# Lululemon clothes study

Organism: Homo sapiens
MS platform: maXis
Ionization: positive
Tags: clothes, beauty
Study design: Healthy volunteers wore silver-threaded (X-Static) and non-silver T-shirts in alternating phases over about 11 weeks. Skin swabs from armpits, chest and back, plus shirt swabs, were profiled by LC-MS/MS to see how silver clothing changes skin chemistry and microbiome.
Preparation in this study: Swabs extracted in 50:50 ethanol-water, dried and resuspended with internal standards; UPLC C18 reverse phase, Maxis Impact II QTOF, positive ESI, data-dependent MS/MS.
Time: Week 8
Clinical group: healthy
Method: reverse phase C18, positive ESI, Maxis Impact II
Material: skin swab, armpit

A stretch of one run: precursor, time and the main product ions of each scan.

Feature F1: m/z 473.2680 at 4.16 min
107.084; 74 / 151.112; 94 / 161.128; 134 / 162.020; 96 / 163.112; 117 / 165.095; 89 / 179.049; 336 / 179.140; 134 / 180.053; 102 / 189.100; 77 / 213.113; 85 / 249.117; 98 / 269.133; 91 / 277.215; 406 / 278.219; 81 / 295.227; 223 / 439.274; 77 / 455.255; 81 / 456.236; 83 / 457.244; 187 / 471.310; 138 / 473.265; 999

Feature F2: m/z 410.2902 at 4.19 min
85.028; 233 / 97.063; 226 / 99.046; 262 / 113.057; 197 / 113.076; 211 / 121.106; 262 / 123.080; 233 / 126.056; 262 / 157.050; 204 / 173.133; 262 / 184.070; 211 / 199.152; 241 / 221.104; 255 / 236.078; 277 / 240.159; 219 / 257.045; 211 / 295.199; 204 / 332.230; 219 / 351.168; 233 / 367.154; 306 / 393.196; 241 / 410.292; 999

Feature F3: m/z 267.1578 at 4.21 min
99.081; 169 / 129.059; 159 / 131.087; 127 / 143.109; 111 / 153.147; 74 / 173.096; 95 / 179.100; 106 / 184.122; 85 / 185.123; 137 / 189.141; 116 / 203.137; 137 / 205.157; 106 / 207.107; 153 / 207.139; 127 / 220.181; 164 / 221.143; 100 / 232.181; 100 / 235.971; 159 / 243.119; 127 / 249.143; 79 / 250.187; 90 / 267.155; 999

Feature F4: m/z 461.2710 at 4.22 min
95.078; 614 / 127.115; 929 / 143.107; 666 / 145.098; 614 / 149.054; 736 / 153.130; 999 / 208.989; 631 / 235.097; 596 / 245.141; 789 / 256.163; 806 / 276.713; 683 / 281.190; 614 / 283.157; 859 / 283.214; 631 / 354.224; 666 / 425.220; 701 / 443.273; 648 / 445.157; 894 / 454.179; 719 / 459.252; 754 / 459.730; 631 / 461.269; 911

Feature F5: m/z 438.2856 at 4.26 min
109.055; 142 / 111.073; 162 / 119.080; 121 / 121.082; 133 / 131.085; 142 / 148.083; 129 / 157.096; 121 / 173.136; 150 / 175.099; 121 / 177.094; 183 / 189.078; 187 / 207.112; 162 / 211.133; 117 / 245.117; 129 / 247.135; 137 / 265.214; 146 / 277.144; 121 / 302.231; 137 / 322.219; 137 / 436.244; 216 / 436.280; 166 / 438.284; 999

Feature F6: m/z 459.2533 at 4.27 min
109.068; 251 / 112.072; 245 / 125.059; 251 / 137.131; 387 / 143.097; 238 / 189.094; 265 / 239.122; 632 / 240.108; 251 / 240.132; 374 / 241.127; 435 / 263.075; 285 / 268.125; 224 / 289.144; 217 / 355.225; 224 / 392.188; 217 / 394.213; 313 / 395.872; 245 / 425.254; 251 / 443.251; 387 / 456.224; 387 / 457.225; 999 / 459.254; 340

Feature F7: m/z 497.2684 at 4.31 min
147.103; 130 / 150.101; 130 / 161.122; 130 / 179.048; 148 / 184.076; 133 / 203.128; 122 / 227.021; 130 / 265.145; 174 / 280.163; 133 / 285.225; 144 / 290.174; 148 / 295.151; 148 / 301.220; 229 / 303.232; 218 / 319.226; 174 / 321.252; 270 / 361.252; 137 / 455.691; 126 / 461.264; 222 / 483.076; 126 / 495.310; 155 / 497.266; 999

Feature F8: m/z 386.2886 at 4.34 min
75.046; 50 / 96.093; 55 / 97.102; 113 / 111.029; 53 / 135.082; 55 / 141.082; 53 / 143.081; 52 / 144.098; 102 / 150.128; 53 / 157.026; 55 / 181.086; 53 / 193.120; 55 / 197.188; 62 / 221.184; 57 / 227.124; 52 / 236.079; 71 / 344.099; 60 / 351.186; 62 / 357.147; 63 / 367.210; 55 / 384.269; 102 / 386.291; 999

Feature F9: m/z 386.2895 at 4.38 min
85.029; 559 / 99.043; 380 / 103.042; 416 / 107.049; 357 / 133.106; 416 / 163.145; 345 / 191.187; 333 / 199.155; 380 / 208.183; 416 / 209.080; 333 / 223.171; 369 / 227.123; 380 / 233.123; 333 / 239.195; 369 / 294.170; 392 / 306.083; 333 / 311.225; 654 / 312.182; 440 / 367.246; 404 / 378.173; 333 / 384.272; 999 / 386.287; 642

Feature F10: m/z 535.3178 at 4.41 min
115.037; 302 / 117.099; 260 / 125.094; 680 / 129.104; 260 / 133.067; 344 / 191.104; 269 / 213.117; 269 / 228.094; 277 / 233.171; 277 / 249.077; 277 / 267.154; 277 / 295.206; 277 / 329.069; 311 / 355.203; 285 / 359.181; 353 / 435.242; 453 / 481.279; 277 / 515.302; 437 / 526.252; 311 / 532.300; 302 / 533.299; 663 / 535.322; 999

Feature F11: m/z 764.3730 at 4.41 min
153.056; 326 / 241.065; 358 / 264.071; 347 / 265.085; 489 / 277.164; 337 / 313.136; 315 / 315.116; 402 / 320.246; 315 / 328.123; 358 / 350.233; 380 / 355.128; 478 / 377.243; 337 / 394.277; 369 / 409.080; 337 / 409.222; 369 / 437.210; 413 / 453.135; 369 / 551.262; 326 / 711.178; 347 / 735.385; 347 / 743.318; 347 / 764.382; 999

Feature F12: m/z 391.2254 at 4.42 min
85.067; 235 / 99.043; 242 / 107.086; 242 / 162.022; 580 / 177.165; 250 / 184.108; 228 / 199.138; 235 / 203.120; 235 / 240.119; 309 / 243.162; 250 / 255.183; 220 / 279.147; 242 / 281.180; 250 / 285.185; 220 / 292.206; 220 / 300.095; 213 / 300.168; 220 / 367.151; 228 / 372.220; 250 / 375.205; 272 / 375.262; 235 / 391.227; 999

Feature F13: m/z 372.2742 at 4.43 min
83.095; 208 / 109.102; 232 / 130.052; 232 / 140.961; 232 / 149.098; 232 / 153.056; 200 / 186.094; 224 / 194.192; 232 / 211.142; 336 / 211.171; 248 / 221.137; 264 / 233.190; 200 / 243.097; 208 / 274.119; 272 / 277.161; 280 / 311.191; 296 / 313.198; 296 / 314.067; 216 / 352.259; 288 / 353.228; 256 / 370.264; 208 / 372.276; 999

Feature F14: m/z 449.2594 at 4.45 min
91.054; 250 / 107.082; 238 / 131.071; 214 / 139.053; 339 / 139.116; 196 / 144.104; 196 / 163.085; 190 / 163.110; 196 / 175.207; 208 / 193.121; 315 / 234.149; 190 / 251.105; 196 / 260.163; 184 / 289.154; 184 / 335.148; 202 / 337.262; 220 / 351.713; 232 / 389.267; 202 / 429.199; 214 / 447.189; 208 / 447.271; 297 / 449.261; 999

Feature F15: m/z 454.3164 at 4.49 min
100.078; 121 / 130.049; 113 / 144.100; 117 / 145.047; 117 / 161.102; 144 / 207.135; 129 / 209.158; 109 / 213.114; 113 / 222.147; 117 / 227.133; 152 / 240.094; 137 / 241.120; 113 / 251.201; 117 / 257.187; 117 / 269.103; 160 / 269.208; 183 / 277.213; 140 / 301.148; 148 / 347.189; 125 / 393.754; 125 / 439.235; 168 / 454.315; 999

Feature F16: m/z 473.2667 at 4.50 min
107.092; 151 / 116.020; 210 / 145.101; 306 / 151.108; 210 / 156.078; 192 / 163.112; 188 / 183.133; 136 / 184.048; 162 / 241.196; 173 / 247.090; 136 / 259.196; 170 / 277.183; 166 / 277.217; 295 / 295.223; 140 / 352.229; 147 / 370.247; 236 / 455.254; 195 / 456.245; 291 / 470.247; 166 / 471.262; 133 / 471.295; 136 / 473.268; 999

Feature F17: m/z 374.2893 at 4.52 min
85.031; 133 / 97.058; 86 / 145.048; 178 / 145.072; 82 / 148.826; 89 / 153.090; 89 / 182.071; 161 / 193.108; 140 / 201.127; 89 / 211.078; 120 / 224.111; 123 / 237.157; 86 / 277.091; 89 / 293.175; 103 / 297.218; 130 / 311.173; 96 / 332.706; 106 / 355.218; 106 / 356.112; 106 / 372.234; 130 / 372.271; 99 / 374.290; 999

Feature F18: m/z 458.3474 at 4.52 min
99.045; 146 / 135.107; 134 / 138.096; 122 / 145.049; 194 / 162.016; 150 / 164.114; 146 / 177.160; 111 / 179.034; 115 / 227.127; 162 / 233.086; 130 / 249.095; 122 / 258.188; 122 / 261.108; 111 / 287.189; 111 / 298.187; 118 / 361.237; 115 / 393.142; 138 / 403.200; 122 / 404.242; 118 / 438.724; 115 / 456.750; 115 / 458.346; 999

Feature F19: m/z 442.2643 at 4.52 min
87.049; 677 / 95.088; 580 / 99.081; 516 / 100.114; 532 / 151.113; 580 / 171.079; 580 / 171.119; 854 / 173.132; 758 / 174.102; 532 / 177.149; 580 / 180.109; 516 / 181.124; 709 / 199.143; 564 / 201.113; 532 / 206.151; 564 / 217.140; 774 / 218.147; 838 / 287.250; 838 / 305.246; 999 / 323.258; 935 / 425.254; 758 / 440.247; 580

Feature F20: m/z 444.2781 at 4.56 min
127.107; 77 / 133.065; 93 / 171.095; 73 / 173.134; 169 / 187.147; 108 / 195.144; 56 / 209.152; 56 / 213.169; 79 / 223.172; 71 / 227.130; 85 / 287.234; 89 / 288.243; 67 / 305.171; 73 / 305.247; 236 / 323.253; 221 / 324.253; 113 / 375.265; 59 / 398.272; 61 / 401.222; 58 / 429.247; 125 / 442.215; 61 / 444.279; 999

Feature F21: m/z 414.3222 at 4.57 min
97.100; 110 / 99.075; 102 / 156.063; 113 / 161.132; 110 / 170.124; 124 / 188.068; 121 / 189.118; 106 / 191.106; 106 / 195.105; 113 / 203.102; 150 / 209.116; 124 / 211.142; 110 / 231.204; 106 / 237.140; 113 / 277.214; 157 / 342.168; 106 / 352.233; 176 / 370.233; 157 / 395.279; 157 / 398.234; 121 / 412.311; 249 / 414.322; 999

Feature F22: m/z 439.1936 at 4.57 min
91.046; 154 / 93.069; 177 / 109.067; 150 / 123.044; 119 / 139.109; 154 / 170.091; 115 / 185.130; 150 / 209.115; 127 / 211.092; 108 / 231.083; 131 / 267.117; 211 / 288.094; 131 / 299.152; 115 / 338.242; 123 / 379.117; 111 / 387.723; 108 / 393.224; 142 / 419.305; 119 / 424.248; 119 / 429.136; 131 / 437.252; 173 / 439.193; 999

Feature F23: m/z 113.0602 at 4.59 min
113.060; 999

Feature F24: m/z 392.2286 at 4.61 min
93.041; 24 / 97.064; 25 / 113.015; 27 / 113.060; 999 / 114.064; 144 / 139.050; 23 / 157.086; 27 / 162.026; 24 / 172.053; 27 / 187.093; 28 / 193.133; 25 / 207.136; 39 / 209.153; 28 / 235.788; 24 / 245.157; 27 / 247.154; 22 / 263.091; 23 / 277.098; 28 / 289.144; 22 / 373.241; 22 / 386.181; 24 / 392.229; 271

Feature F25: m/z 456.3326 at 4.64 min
91.054; 105 / 93.069; 102 / 95.087; 176 / 99.079; 184 / 105.072; 85 / 130.047; 85 / 145.057; 88 / 147.080; 94 / 155.105; 105 / 217.133; 94 / 227.107; 88 / 227.171; 110 / 228.138; 107 / 253.217; 176 / 254.212; 96 / 267.114; 88 / 271.155; 160 / 423.250; 102 / 424.212; 102 / 441.249; 206 / 454.258; 91 / 456.332; 999

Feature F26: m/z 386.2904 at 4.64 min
103.042; 134 / 124.083; 100 / 131.082; 119 / 133.093; 108 / 175.078; 126 / 181.117; 115 / 195.103; 108 / 217.144; 156 / 243.143; 89 / 255.121; 97 / 263.213; 123 / 275.138; 104 / 277.100; 89 / 289.165; 111 / 327.199; 89 / 338.081; 141 / 357.077; 108 / 362.141; 115 / 366.227; 115 / 367.719; 111 / 370.933; 111 / 386.286; 999

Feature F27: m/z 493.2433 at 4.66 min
104.109; 83 / 139.050; 111 / 207.135; 76 / 225.134; 80 / 227.129; 116 / 231.211; 76 / 245.104; 85 / 245.142; 78 / 249.110; 425 / 250.115; 85 / 267.120; 113 / 275.112; 94 / 301.257; 111 / 303.121; 78 / 305.137; 295 / 306.136; 113 / 443.198; 83 / 476.298; 76 / 490.356; 90 / 491.255; 130 / 491.298; 80 / 493.241; 999

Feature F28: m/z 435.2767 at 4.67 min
104.109; 120 / 107.082; 103 / 113.059; 110 / 133.096; 129 / 139.113; 100 / 165.092; 103 / 176.080; 120 / 227.128; 100 / 231.132; 116 / 245.138; 103 / 247.142; 136 / 249.183; 106 / 259.148; 123 / 265.178; 110 / 267.049; 120 / 399.233; 166 / 415.271; 146 / 416.325; 129 / 417.257; 146 / 433.217; 126 / 433.263; 212 / 435.275; 999

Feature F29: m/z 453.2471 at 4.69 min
102.067; 120 / 113.057; 111 / 121.040; 111 / 123.100; 136 / 135.114; 111 / 143.107; 124 / 157.085; 111 / 191.106; 116 / 204.146; 132 / 209.112; 219 / 215.092; 111 / 233.092; 120 / 234.139; 165 / 239.089; 132 / 273.117; 132 / 301.089; 124 / 311.911; 145 / 352.109; 140 / 356.190; 128 / 375.991; 140 / 451.267; 248 / 453.245; 999

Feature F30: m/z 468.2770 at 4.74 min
91.052; 205 / 163.112; 226 / 169.100; 284 / 185.130; 252 / 187.146; 210 / 189.165; 294 / 212.112; 210 / 227.127; 678 / 283.154; 237 / 339.267; 284 / 340.281; 273 / 341.268; 258 / 414.300; 999 / 415.263; 300 / 415.302; 379 / 425.213; 258 / 432.313; 405 / 433.313; 368 / 450.312; 231 / 453.239; 258 / 460.331; 226 / 468.277; 626

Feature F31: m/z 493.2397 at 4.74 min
96.048; 63 / 97.101; 67 / 100.086; 61 / 125.087; 71 / 133.099; 75 / 170.119; 71 / 171.092; 63 / 177.062; 69 / 181.118; 63 / 189.091; 63 / 227.124; 71 / 245.143; 69 / 260.162; 69 / 267.118; 80 / 281.136; 92 / 295.192; 75 / 303.183; 67 / 333.196; 63 / 352.258; 67 / 448.340; 63 / 491.298; 137 / 493.240; 999

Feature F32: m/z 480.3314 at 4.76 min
91.052; 73 / 99.079; 115 / 103.055; 76 / 107.088; 69 / 145.104; 120 / 157.100; 65 / 158.105; 67 / 171.135; 71 / 179.151; 80 / 187.111; 92 / 223.169; 80 / 231.102; 67 / 245.155; 73 / 251.148; 67 / 262.142; 69 / 306.270; 69 / 321.183; 67 / 437.216; 67 / 478.275; 78 / 478.313; 71 / 478.774; 82 / 480.330; 999

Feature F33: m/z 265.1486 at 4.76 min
107.061; 579 / 113.982; 841 / 135.083; 999 / 138.115; 631 / 143.088; 999 / 143.111; 946 / 149.091; 684 / 149.156; 315 / 173.122; 657 / 179.036; 605 / 179.143; 710 / 184.075; 605 / 187.111; 526 / 219.065; 605 / 236.145; 394 / 247.091; 605 / 247.131; 473 / 247.169; 263 / 249.139; 710 / 263.068; 684

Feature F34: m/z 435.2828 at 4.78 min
96.069; 775 / 97.028; 603 / 97.065; 569 / 107.091; 809 / 115.078; 569 / 139.053; 517 / 144.105; 586 / 171.108; 517 / 203.106; 655 / 215.139; 586 / 227.129; 551 / 245.135; 620 / 257.187; 586 / 293.209; 534 / 293.235; 551 / 317.170; 534 / 388.222; 534 / 389.176; 534 / 396.209; 603 / 415.251; 534 / 417.285; 551 / 433.243; 999

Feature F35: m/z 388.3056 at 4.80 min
83.086; 55 / 85.028; 85 / 121.095; 63 / 129.052; 55 / 145.048; 65 / 182.162; 63 / 191.182; 74 / 196.050; 61 / 231.129; 65 / 241.194; 59 / 243.053; 59 / 244.153; 57 / 295.178; 72 / 311.220; 74 / 317.173; 61 / 324.191; 59 / 362.146; 94 / 369.265; 72 / 370.224; 79 / 382.720; 81 / 386.295; 205 / 388.305; 999

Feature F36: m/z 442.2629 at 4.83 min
95.088; 370 / 105.073; 370 / 109.101; 340 / 125.096; 300 / 127.026; 360 / 135.080; 659 / 139.024; 310 / 151.108; 310 / 161.135; 330 / 177.134; 300 / 183.101; 340 / 189.124; 320 / 303.228; 400 / 333.170; 490 / 344.693; 330 / 364.263; 330 / 385.730; 310 / 425.240; 340 / 425.275; 320 / 440.223; 340 / 440.339; 749 / 442.264; 999

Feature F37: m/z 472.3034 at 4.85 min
135.119; 101 / 165.115; 85 / 173.065; 80 / 177.057; 107 / 187.119; 80 / 189.116; 80 / 261.097; 85 / 269.146; 93 / 273.038; 91 / 317.184; 104 / 323.185; 101 / 327.214; 83 / 366.174; 101 / 393.213; 93 / 397.168; 101 / 408.254; 115 / 416.207; 88 / 453.272; 85 / 454.298; 104 / 470.238; 88 / 470.351; 117 / 472.301; 999

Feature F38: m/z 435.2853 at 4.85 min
93.070; 243 / 101.059; 285 / 104.109; 277 / 109.067; 243 / 121.040; 302 / 123.115; 252 / 139.053; 269 / 160.991; 285 / 180.130; 243 / 189.122; 277 / 225.112; 596 / 225.179; 252 / 249.218; 252 / 251.123; 260 / 263.081; 260 / 275.059; 269 / 291.148; 243 / 291.174; 260 / 367.219; 252 / 433.212; 269 / 433.254; 470 / 435.281; 999

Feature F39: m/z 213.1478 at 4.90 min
109.102; 714 / 110.105; 771 / 123.120; 314 / 141.128; 856 / 158.068; 599 / 174.017; 514 / 180.079; 714 / 187.141; 942 / 191.051; 828 / 195.137; 828 / 196.122; 457 / 196.143; 885 / 213.145; 999

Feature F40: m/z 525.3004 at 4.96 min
99.081; 43 / 127.020; 27 / 128.018; 29 / 131.085; 28 / 162.022; 136 / 171.114; 32 / 173.133; 27 / 187.147; 54 / 195.118; 33 / 197.132; 58 / 213.159; 32 / 215.141; 27 / 293.222; 42 / 311.236; 30 / 329.248; 87 / 330.254; 33 / 404.261; 25 / 405.249; 25 / 507.284; 31 / 508.282; 44 / 509.276; 31 / 525.299; 999

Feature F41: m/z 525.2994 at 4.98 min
93.082; 52 / 97.058; 49 / 99.079; 75 / 107.087; 84 / 130.056; 52 / 145.100; 83 / 162.019; 84 / 197.133; 91 / 199.112; 57 / 215.146; 68 / 239.088; 51 / 245.188; 60 / 311.233; 63 / 329.245; 71 / 333.221; 63 / 415.239; 68 / 422.271; 103 / 481.165; 52 / 507.283; 141 / 509.268; 55 / 510.267; 72 / 525.299; 999

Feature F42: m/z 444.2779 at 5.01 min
101.041; 176 / 101.065; 192 / 109.065; 165 / 121.091; 170 / 138.136; 170 / 169.103; 176 / 177.119; 176 / 183.029; 181 / 183.123; 181 / 207.170; 236 / 215.133; 165 / 230.037; 176 / 233.034; 187 / 233.079; 176 / 241.080; 176 / 295.213; 225 / 295.237; 187 / 340.168; 203 / 387.183; 203 / 429.278; 225 / 442.351; 999 / 444.281; 719

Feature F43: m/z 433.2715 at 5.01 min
85.045; 588 / 108.086; 410 / 121.106; 410 / 139.048; 424 / 189.117; 438 / 217.143; 999 / 221.077; 615 / 221.110; 424 / 227.051; 424 / 237.221; 903 / 245.135; 520 / 264.174; 438 / 273.167; 602 / 279.122; 547 / 281.163; 410 / 382.689; 602 / 387.248; 493 / 388.245; 465 / 413.328; 520 / 415.267; 561 / 417.268; 438 / 431.265; 615

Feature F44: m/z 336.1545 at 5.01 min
121.065; 469 / 125.096; 274 / 135.036; 239 / 136.049; 195 / 181.097; 203 / 182.084; 248 / 188.987; 221 / 222.079; 239 / 242.135; 212 / 251.101; 345 / 253.172; 248 / 258.095; 212 / 268.076; 203 / 269.149; 221 / 281.090; 274 / 287.081; 212 / 296.096; 318 / 316.989; 292 / 317.110; 256 / 333.145; 274 / 334.298; 230 / 336.153; 999

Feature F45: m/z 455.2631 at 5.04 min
107.084; 266 / 109.061; 258 / 111.069; 218 / 152.121; 226 / 172.112; 218 / 188.090; 338 / 207.072; 234 / 223.062; 250 / 239.119; 234 / 243.161; 218 / 243.179; 274 / 249.060; 403 / 249.152; 266 / 265.081; 242 / 274.089; 218 / 369.294; 226 / 380.235; 250 / 381.117; 234 / 414.985; 218 / 437.298; 226 / 440.285; 242 / 455.262; 999

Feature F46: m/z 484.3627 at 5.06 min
107.132; 86 / 121.102; 75 / 187.144; 70 / 203.131; 79 / 204.126; 141 / 225.122; 68 / 251.171; 68 / 267.159; 77 / 273.157; 79 / 275.168; 73 / 280.986; 68 / 287.115; 75 / 319.319; 68 / 330.063; 79 / 383.255; 68 / 439.252; 75 / 454.705; 70 / 464.304; 68 / 481.246; 73 / 482.260; 125 / 482.286; 79 / 484.364; 999

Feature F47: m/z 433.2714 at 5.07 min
105.066; 296 / 111.046; 318 / 133.065; 999 / 157.133; 329 / 158.163; 351 / 162.023; 406 / 184.067; 472 / 227.168; 340 / 245.154; 318 / 273.178; 494 / 278.159; 318 / 279.157; 417 / 287.092; 307 / 294.074; 329 / 297.132; 461 / 312.259; 373 / 370.727; 428 / 384.238; 373 / 416.345; 307 / 417.245; 461 / 431.204; 373 / 431.234; 571

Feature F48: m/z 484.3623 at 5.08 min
91.056; 95 / 97.067; 107 / 99.084; 164 / 113.089; 120 / 133.102; 168 / 143.068; 98 / 149.127; 120 / 159.119; 120 / 173.133; 104 / 181.054; 104 / 183.099; 98 / 268.167; 104 / 282.254; 98 / 290.153; 98 / 295.229; 111 / 296.233; 120 / 313.122; 104 / 335.162; 98 / 371.206; 104 / 439.222; 149 / 439.265; 136 / 484.361; 999

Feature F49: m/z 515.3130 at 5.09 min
85.067; 228 / 125.096; 235 / 167.076; 207 / 184.080; 392 / 186.132; 214 / 205.157; 214 / 216.133; 264 / 237.070; 257 / 259.113; 214 / 273.279; 278 / 278.225; 228 / 291.155; 243 / 319.265; 328 / 332.164; 235 / 394.285; 221 / 395.178; 235 / 452.160; 228 / 497.311; 285 / 498.308; 214 / 512.330; 243 / 513.339; 285 / 515.318; 999

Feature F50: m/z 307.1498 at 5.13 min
89.066; 319 / 97.104; 277 / 109.068; 218 / 125.083; 227 / 125.099; 361 / 127.114; 336 / 151.111; 462 / 187.027; 294 / 187.120; 227 / 189.119; 294 / 199.064; 277 / 210.070; 235 / 217.054; 353 / 227.059; 403 / 235.055; 260 / 245.070; 353 / 246.072; 353 / 263.079; 999 / 282.090; 260 / 293.194; 277 / 297.170; 235 / 307.152; 730

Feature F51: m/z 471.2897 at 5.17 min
95.086; 108 / 123.115; 168 / 134.105; 101 / 141.093; 101 / 159.117; 121 / 162.020; 340 / 198.099; 104 / 202.099; 124 / 253.138; 111 / 254.121; 111 / 331.182; 111 / 336.242; 141 / 361.358; 104 / 368.259; 111 / 417.256; 124 / 420.292; 104 / 427.286; 124 / 436.256; 145 / 438.248; 145 / 454.257; 121 / 469.211; 114 / 471.288; 999

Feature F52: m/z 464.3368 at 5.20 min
91.055; 96 / 111.077; 81 / 131.071; 79 / 159.106; 101 / 170.054; 104 / 171.117; 180 / 200.051; 99 / 207.069; 76 / 245.137; 76 / 275.197; 89 / 278.192; 91 / 279.129; 79 / 280.158; 99 / 345.047; 79 / 407.818; 76 / 427.211; 81 / 434.685; 76 / 444.214; 96 / 445.325; 84 / 462.212; 89 / 462.321; 112 / 464.337; 999

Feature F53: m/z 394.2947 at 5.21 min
110.069; 378 / 113.067; 438 / 121.103; 804 / 125.098; 402 / 126.051; 378 / 131.046; 378 / 151.110; 378 / 169.082; 390 / 183.082; 353 / 197.090; 573 / 201.145; 451 / 205.077; 341 / 215.177; 341 / 221.079; 402 / 262.057; 438 / 268.271; 414 / 269.266; 451 / 279.139; 353 / 295.198; 402 / 335.300; 999 / 336.296; 378 / 373.192; 487

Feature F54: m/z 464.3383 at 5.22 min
91.046; 135 / 111.046; 166 / 161.066; 166 / 171.113; 151 / 172.123; 146 / 181.177; 186 / 227.130; 161 / 228.136; 161 / 233.076; 141 / 241.076; 176 / 245.066; 141 / 256.210; 156 / 301.099; 141 / 317.254; 196 / 348.296; 141 / 369.236; 171 / 419.239; 156 / 422.184; 166 / 444.266; 156 / 445.266; 141 / 448.234; 176 / 464.336; 999

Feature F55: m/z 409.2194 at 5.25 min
85.050; 437 / 99.041; 421 / 123.071; 468 / 167.068; 484 / 169.012; 375 / 185.103; 390 / 197.083; 421 / 209.098; 375 / 215.101; 375 / 238.089; 468 / 241.064; 421 / 251.155; 390 / 258.143; 515 / 299.198; 437 / 301.068; 468 / 310.158; 609 / 326.659; 406 / 363.109; 609 / 386.129; 406 / 403.159; 484 / 407.200; 468 / 409.219; 999

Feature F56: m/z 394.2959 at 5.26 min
85.027; 81 / 91.061; 85 / 93.070; 126 / 95.089; 99 / 107.087; 164 / 109.105; 63 / 140.071; 74 / 145.105; 70 / 157.051; 74 / 173.128; 67 / 184.118; 72 / 222.040; 65 / 261.046; 81 / 269.117; 74 / 277.204; 67 / 301.172; 70 / 314.173; 67 / 326.181; 95 / 353.137; 67 / 377.227; 70 / 383.200; 65 / 394.294; 999

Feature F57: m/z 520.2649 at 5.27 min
95.089; 186 / 118.012; 122 / 129.095; 126 / 142.046; 150 / 143.107; 118 / 151.113; 122 / 154.025; 126 / 163.148; 126 / 166.097; 118 / 193.102; 134 / 197.130; 134 / 260.051; 296 / 261.217; 126 / 269.136; 118 / 275.158; 130 / 317.216; 150 / 335.257; 999 / 336.258; 351 / 363.169; 146 / 441.187; 166 / 499.291; 122 / 520.267; 162

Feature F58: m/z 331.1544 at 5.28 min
109.094; 112 / 113.059; 117 / 127.073; 108 / 135.110; 108 / 139.113; 126 / 148.964; 149 / 148.989; 999 / 166.999; 243 / 195.103; 149 / 211.133; 126 / 233.058; 171 / 238.228; 112 / 239.086; 122 / 269.270; 112 / 271.169; 126 / 287.078; 126 / 289.170; 162 / 295.218; 117 / 305.184; 108 / 329.268; 140 / 329.357; 158 / 331.156; 347

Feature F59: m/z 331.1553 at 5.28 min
91.056; 87 / 110.108; 97 / 113.063; 87 / 142.077; 103 / 147.084; 97 / 148.987; 999 / 149.060; 91 / 150.984; 206 / 153.162; 87 / 166.998; 278 / 167.027; 91 / 175.138; 84 / 183.136; 125 / 225.054; 91 / 255.243; 91 / 273.104; 84 / 295.267; 94 / 305.104; 94 / 314.272; 109 / 329.181; 94 / 329.258; 94 / 331.157; 709

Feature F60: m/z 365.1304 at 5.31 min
109.103; 258 / 123.040; 179 / 166.122; 225 / 167.146; 199 / 171.131; 271 / 173.120; 179 / 173.151; 185 / 177.091; 212 / 185.128; 199 / 189.124; 218 / 203.105; 212 / 223.241; 185 / 239.134; 291 / 257.141; 417 / 258.149; 251 / 275.147; 370 / 325.120; 225 / 329.289; 238 / 347.120; 225 / 350.223; 251 / 356.017; 199 / 365.133; 999
